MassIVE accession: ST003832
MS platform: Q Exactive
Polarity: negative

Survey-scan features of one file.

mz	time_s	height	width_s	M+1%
127.999	412	4.5e4	56	-
211.023	412	4.4e4	18	-
255.019	414	7.6e4	20	-
162.971	414	7.3e4	21	-
250.058	414	5.0e4	8	-
808.131	414	4.8e4	23	-
137.025	414	4.3e4	47	-
191.011	414	4.2e4	11	-
129.014	414	4.0e4	6	-
147.947	415	5.4e4	45	-
109.041	415	4.3e4	27	-
325.042	417	7.5e4	44	-
203.024	417	6.6e4	21	-
206.068	417	5.0e4	18	-
129.015	417	4.6e4	11	-
132.982	417	4.4e4	14	-
141.017	418	1.8e5	30	-
390.074	420	1.5e5	24	-
255.000	420	4.3e4	21	-
377.035	420	4.0e4	15	-
135.045	420	3.9e4	23	-
163.018	421	1.1e5	18	-
163.032	421	9.8e4	9	-
171.103	421	6.2e4	98	-
117.075	421	4.8e4	14	-
259.058	422	2.1e5	33	13
459.057	422	4.9e4	29	-
343.053	423	3.2e5	54	14
354.069	423	1.0e5	62	-
302.053	423	9.9e4	17	-
292.032	423	7.8e4	9	-
174.993	423	6.2e4	21	-
121.082	423	5.9e4	20	-
234.976	423	5.6e4	24	-
163.081	423	5.4e4	16	-
146.025	423	4.3e4	12	-
338.074	424	2.0e5	13	-
519.080	424	8.4e4	18	30
335.080	424	7.3e4	16	-
320.063	424	1.7e5	18	-
307.068	424	1.5e5	20	-
855.137	424	1.3e5	18	-
455.104	424	1.0e5	18	-
854.141	424	6.8e4	13	-
777.103	424	4.3e4	36	-
269.078	426	2.1e5	16	-
348.075	426	1.9e5	18	-
436.079	426	1.6e5	30	-
379.052	426	1.6e5	17	-
551.106	426	6.2e4	16	-
187.073	426	5.1e4	16	-
932.169	426	3.9e4	6	-
536.107	426	3.7e4	12	-
236.005	427	1.8e5	53	-
231.052	427	1.5e5	22	-
481.101	427	7.5e4	18	26
436.092	427	1.6e5	16	-
186.017	427	1.2e5	16	-
491.086	427	9.8e4	18	22
435.095	427	6.7e4	10	-
156.002	427	6.5e4	16	-
291.054	427	6.4e4	15	-
669.097	427	6.1e4	24	-
220.047	427	6.0e4	13	-
271.058	427	5.5e4	18	-
933.166	427	5.1e4	12	-
287.052	427	4.3e4	14	-
300.073	427	3.9e4	16	-
260.042	428	8.2e4	19	-
142.015	429	4.1e5	9	-
378.058	429	3.0e5	80	-
207.052	429	2.2e5	87	-
453.105	429	2.1e5	18	-
134.050	429	1.5e5	16	-
349.053	429	1.0e5	10	-
132.031	429	7.0e4	24	-
415.074	429	6.6e4	18	-
381.086	429	6.4e4	17	-
137.036	429	4.8e4	18	-
300.037	429	4.0e4	21	-
157.026	430	3.1e5	16	-
189.041	430	2.3e5	19	-
143.035	430	1.5e5	21	-
124.004	430	1.2e5	18	-
250.057	430	5.5e4	13	-
204.024	430	5.4e4	13	-
163.033	430	5.4e4	6	-
90.028	430	4.6e4	9	-
286.057	430	4.2e4	18	-
112.041	430	4.1e4	18	-
293.052	431	2.0e5	18	-
339.058	431	1.3e5	15	-
396.069	431	6.9e4	24	-
323.027	431	4.5e4	18	-
347.079	431	4.4e4	16	-
119.035	432	3.5e5	22	-
113.036	432	2.2e5	24	-
118.015	432	1.9e5	22	-
275.041	432	1.3e5	22	-
159.030	432	1.2e5	21	-
247.027	432	1.0e5	12	-
341.037	432	7.2e4	18	-
426.105	432	6.1e4	15	-
173.046	432	6.0e4	15	-
283.058	432	5.7e4	18	-
403.071	432	5.6e4	19	-
406.068	432	5.0e4	15	-
361.042	432	4.9e4	19	-
251.078	432	4.7e4	25	-
221.067	433	2.3e5	18	-
247.047	433	1.8e5	27	-
176.029	433	1.4e5	19	-
367.053	433	1.3e5	21	-
171.067	433	1.1e5	21	-
351.075	433	1.1e5	27	-
324.067	433	5.4e4	21	-
128.982	433	5.1e4	16	-
244.047	433	4.5e4	18	-
125.025	433	4.0e4	33	-
348.039	434	4.6e4	10	-
169.015	435	3.7e5	16	-
319.049	435	8.6e4	18	-
143.072	435	5.8e4	92	-
509.079	435	5.3e4	19	-
263.041	435	4.3e4	16	-
376.070	435	3.9e4	24	-
145.051	435	3.8e4	9	-
173.029	436	2.6e5	18	-
130.999	436	2.1e5	24	-
321.065	436	1.6e5	22	17
116.036	436	1.5e5	25	-
116.007	436	1.4e5	19	-
365.054	436	1.1e5	19	-
191.011	436	8.0e4	13	-
157.015	436	7.9e4	18	-
333.047	436	6.6e4	17	-
189.030	436	6.5e4	16	-
421.079	436	6.1e4	60	-
349.042	436	5.5e4	15	-
375.058	436	5.0e4	13	-
215.057	436	4.7e4	12	-
823.107	436	4.1e4	16	-
467.069	436	3.7e4	10	-
223.047	437	2.7e5	17	-
407.065	437	1.9e5	24	-
346.060	437	1.5e5	15	-
367.070	437	8.2e4	16	-
441.071	437	6.7e4	24	-
273.025	437	5.1e4	22	-
114.020	438	3.9e5	22	-
304.068	438	3.5e5	18	-
121.030	438	3.3e5	78	-
537.074	438	2.1e5	12	21
176.021	438	2.0e5	36	-
270.102	438	1.8e5	83	-
193.024	438	1.8e5	61	-
345.047	438	1.6e5	16	-
245.031	438	1.5e5	18	-
151.062	438	1.3e5	15	-
154.015	438	1.2e5	19	-
219.015	438	1.2e5	22	-
307.032	438	8.7e4	10	-
161.046	438	8.3e4	21	-
245.078	438	7.4e4	17	-
335.063	438	6.9e4	15	-
129.014	438	6.2e4	13	-
188.021	438	6.1e4	22	-
330.065	438	6.0e4	18	-
333.028	438	5.7e4	19	-
151.052	438	4.7e4	6	-
201.005	438	4.5e4	16	-
369.069	438	4.3e4	16	-
191.091	438	4.3e4	7	-
379.034	439	1.5e5	18	16
249.062	439	1.2e5	35	-
449.106	439	7.8e4	14	-
232.047	439	6.9e4	18	-
555.086	439	5.5e4	10	-
349.023	439	4.1e4	9	-
152.996	439	4.1e5	16	-
393.085	439	3.2e5	23	-
345.028	439	3.2e5	15	-
390.037	439	3.1e5	16	-
273.073	439	2.4e5	21	15
374.055	439	1.8e5	12	-
155.002	439	1.7e5	110	-
493.101	439	1.3e5	31	-
104.036	439	1.2e5	18	-
389.054	439	9.8e4	8	-
393.049	439	9.1e4	54	-
191.011	439	8.9e4	15	-
361.023	439	8.2e4	14	-
130.051	439	6.9e4	28	-
368.048	439	6.1e4	22	-
190.950	439	5.9e4	15	-
375.039	439	5.8e4	12	-
109.041	439	4.7e4	7	-
144.969	439	4.4e4	6	-
171.042	439	4.3e4	10	-
378.037	439	4.1e4	9	-
